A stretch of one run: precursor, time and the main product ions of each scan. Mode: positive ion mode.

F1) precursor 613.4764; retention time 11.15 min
{"mz": [135.0097, 181.0803, 211.0962, 226.9548, 253.1360, 270.9789, 271.0986, 281.1157, 283.2722, 311.2850, 369.2593, 395.1933, 481.2550, 613.4767], "int": [123, 54, 47, 125, 58, 53, 47, 77, 118, 88, 51, 51, 51, 1000]}

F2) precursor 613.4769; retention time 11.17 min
{"mz": [107.0854, 121.0684, 135.0056, 209.0773, 237.1420, 275.0068, 283.2581, 295.1549, 315.1467, 333.2379, 339.1208, 411.1855, 611.4692, 613.4760], "int": [13, 13, 36, 12, 15, 15, 17, 15, 14, 15, 13, 16, 20, 1000]}

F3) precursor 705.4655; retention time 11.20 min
{"mz": [134.0216, 201.0840, 226.9450, 232.9018, 237.1089, 253.1023, 311.2234, 357.2426, 364.2570, 419.2614, 607.3802, 637.4792, 638.4738, 639.4760], "int": [67, 55, 164, 66, 62, 86, 57, 61, 57, 59, 63, 1000, 268, 106]}

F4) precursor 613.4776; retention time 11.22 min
{"mz": [123.0426, 219.0978, 270.9779, 307.1571, 323.1436, 613.4782], "int": [6, 5, 9, 6, 7, 1000]}

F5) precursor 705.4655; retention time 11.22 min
{"mz": [226.9501, 637.4787, 638.4797, 639.4886], "int": [127, 1000, 510, 81]}

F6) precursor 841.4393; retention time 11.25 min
{"mz": [90.9817, 133.0906, 134.0235, 153.0493, 158.9661, 176.0634, 180.1079, 193.0791, 226.9537, 239.1203, 266.0996, 393.2772, 480.2145, 839.7291], "int": [201, 65, 46, 49, 783, 56, 61, 77, 1000, 46, 46, 51, 48, 54]}

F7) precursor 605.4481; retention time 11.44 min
{"mz": [123.0475, 155.0698, 181.0871, 183.0682, 207.1000, 214.0247, 222.1330, 291.1261, 325.2050, 356.0753, 406.2878, 479.2619, 539.4048, 605.4476], "int": [114, 62, 65, 66, 65, 91, 60, 64, 146, 55, 57, 53, 56, 1000]}

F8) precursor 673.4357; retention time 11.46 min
{"mz": [123.0413, 137.0587, 193.0850, 235.1346, 253.1000, 329.1562, 399.1754, 605.4474, 606.4549, 607.4515, 670.5508, 671.5444], "int": [56, 58, 44, 57, 58, 53, 44, 1000, 533, 131, 61, 67]}

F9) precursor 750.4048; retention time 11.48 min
{"mz": [132.9928, 226.9477, 319.1432, 345.2457, 349.1359, 373.1177, 387.2347, 421.2912, 424.1958, 709.3796, 710.3839, 711.3816, 712.3772, 713.3876], "int": [54, 102, 42, 47, 45, 48, 45, 47, 49, 1000, 392, 553, 157, 62]}

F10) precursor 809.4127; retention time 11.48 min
{"mz": [135.0035, 146.9837, 147.9842, 184.0776, 237.1099, 300.8882, 376.2794, 376.3031, 377.2567, 451.4398, 603.5321, 605.4493, 606.4529, 607.4573], "int": [74, 159, 59, 107, 71, 65, 68, 80, 59, 60, 68, 1000, 261, 132]}

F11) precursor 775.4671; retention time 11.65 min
{"mz": [135.0071, 158.9687, 219.2055, 226.9497, 232.0187, 295.1090, 317.0943, 361.2702, 639.4987, 640.4982, 641.4778, 641.5178, 642.5138, 709.3648], "int": [83, 53, 54, 125, 49, 48, 49, 47, 1000, 459, 72, 112, 59, 47]}

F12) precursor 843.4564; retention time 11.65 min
{"mz": [90.9813, 158.9652, 163.0053, 166.0906, 206.1283, 226.9518, 227.9547, 229.0122, 263.1302, 295.1531, 427.2477, 639.5072, 640.4990, 841.4918], "int": [126, 631, 82, 69, 64, 1000, 77, 60, 81, 63, 65, 62, 68, 75]}

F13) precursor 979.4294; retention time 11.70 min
{"mz": [158.9654, 226.9531, 227.9537, 298.9650, 362.9260, 389.2220, 407.2515], "int": [138, 1000, 57, 63, 163, 48, 43]}

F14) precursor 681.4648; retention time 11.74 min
{"mz": [123.0488, 193.0845, 309.1708, 311.2610, 613.4780, 614.4818, 615.4814], "int": [52, 43, 47, 66, 1000, 306, 128]}

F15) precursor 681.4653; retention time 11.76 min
{"mz": [181.0859, 237.1115, 311.2505, 337.2658, 495.2560, 613.4780, 614.4786, 615.4823], "int": [63, 63, 64, 88, 56, 1000, 450, 109]}

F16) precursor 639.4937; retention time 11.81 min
{"mz": [99.0854, 237.1092, 267.1208, 280.1241, 283.2607, 293.1300, 303.2296, 312.2960, 337.2711, 349.2455, 359.2086, 359.2535, 360.2556, 639.4938], "int": [58, 64, 53, 53, 81, 66, 55, 63, 269, 49, 49, 123, 57, 1000]}

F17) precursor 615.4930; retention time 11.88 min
{"mz": [181.0818, 196.0632, 251.1284, 267.1221, 297.0986, 329.1202, 367.2036, 405.3354, 417.2664, 451.2651, 481.2526, 515.4030, 613.4865, 615.4950], "int": [70, 33, 70, 28, 31, 28, 27, 29, 29, 33, 30, 30, 97, 1000]}

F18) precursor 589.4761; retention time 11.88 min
{"mz": [109.1056, 111.0074, 135.0137, 228.2653, 251.1658, 273.1459, 299.1021, 323.1549, 335.1707, 471.3126, 533.2787, 587.5163, 587.5534, 589.4779], "int": [38, 38, 46, 40, 39, 50, 41, 44, 42, 47, 40, 87, 94, 1000]}

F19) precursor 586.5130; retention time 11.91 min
{"mz": [104.1115, 107.0880, 123.0801, 162.1377, 181.0930, 207.1425, 235.1327, 247.0154, 249.2198, 279.1624, 279.2386, 437.1888, 453.2493, 586.5179], "int": [178, 223, 141, 166, 147, 194, 260, 188, 137, 164, 278, 137, 137, 1000]}

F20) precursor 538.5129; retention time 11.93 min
{"mz": [123.1221, 181.0868, 193.0817, 209.0755, 223.0900, 237.1073, 252.2667, 255.1180, 264.2676, 265.2746, 282.2742, 283.2541, 311.2956, 365.1678], "int": [75, 116, 104, 69, 68, 169, 180, 91, 1000, 237, 257, 72, 122, 69]}

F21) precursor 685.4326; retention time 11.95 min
{"mz": [237.0985, 609.3875, 615.4874, 616.5066, 625.5267, 665.4684, 685.4326], "int": [5, 5, 16, 9, 5, 6, 1000]}

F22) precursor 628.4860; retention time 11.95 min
{"mz": [111.0508, 152.0530, 173.1302, 235.1120, 295.1528, 307.1520, 313.0624, 405.2402, 548.3362, 560.4960, 561.4601, 561.5026, 562.5060, 626.3143], "int": [66, 60, 52, 60, 91, 86, 60, 71, 52, 1000, 116, 428, 82, 70]}

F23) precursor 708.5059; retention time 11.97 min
{"mz": [439.2046, 495.2649, 496.2676, 551.3277, 552.3266, 553.3247, 607.3896, 608.3906, 609.4037, 639.4948, 640.4963, 641.4998, 663.4524, 664.4575], "int": [202, 605, 332, 872, 259, 89, 1000, 287, 98, 801, 221, 108, 697, 256]}

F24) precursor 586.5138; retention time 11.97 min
{"mz": [149.0929, 176.0144, 176.0660, 179.0692, 209.0790, 216.1768, 237.1139, 297.1802, 312.1605, 313.2771, 338.1636, 453.2580, 568.4785, 586.5150], "int": [36, 31, 44, 31, 43, 28, 32, 31, 35, 33, 31, 52, 34, 1000]}

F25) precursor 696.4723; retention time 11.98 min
{"mz": [123.0852, 181.0829, 193.0693, 197.0859, 223.0940, 293.1356, 312.1499, 331.1812, 352.1926, 427.1904, 557.4276, 560.5005, 561.5012, 608.3751], "int": [67, 102, 91, 108, 58, 76, 55, 67, 60, 83, 79, 1000, 315, 84]}

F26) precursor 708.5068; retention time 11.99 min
{"mz": [439.2007, 495.2622, 496.2669, 551.3254, 552.3309, 553.3234, 607.3873, 608.3924, 639.4965, 640.4976, 663.4529, 664.4551, 665.4619, 708.5033], "int": [69, 646, 159, 845, 326, 99, 1000, 431, 246, 121, 573, 266, 70, 53]}

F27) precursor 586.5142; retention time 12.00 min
{"mz": [85.0361, 109.1047, 123.1196, 176.0650, 183.0058, 267.0623, 279.2397, 317.1258, 346.2531, 401.2939, 586.5123], "int": [70, 36, 38, 72, 42, 40, 37, 41, 42, 36, 1000]}

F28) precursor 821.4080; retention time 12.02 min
{"mz": [158.9635, 240.1718, 253.1019, 382.0648, 685.4351, 686.4383, 687.3893, 687.4437], "int": [45, 45, 41, 42, 1000, 366, 47, 102]}

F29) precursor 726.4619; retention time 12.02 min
{"mz": [685.4329, 686.4362, 687.4406], "int": [1000, 447, 113]}

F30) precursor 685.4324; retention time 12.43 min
{"mz": [123.0416, 135.0113, 181.0860, 193.0842, 211.0931, 270.9775, 301.2121, 339.1729, 367.2102, 615.4284, 615.4915, 616.4975, 617.5059, 685.4330], "int": [39, 34, 69, 29, 27, 26, 34, 31, 33, 33, 259, 127, 59, 1000]}

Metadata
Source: Mus musculus
Instrument: maXis 4G
Sample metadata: material: jejunum; extract: methanol-water (7:3); treatment: taurocholic acid gavage
Data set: Bile acids gavage experiment
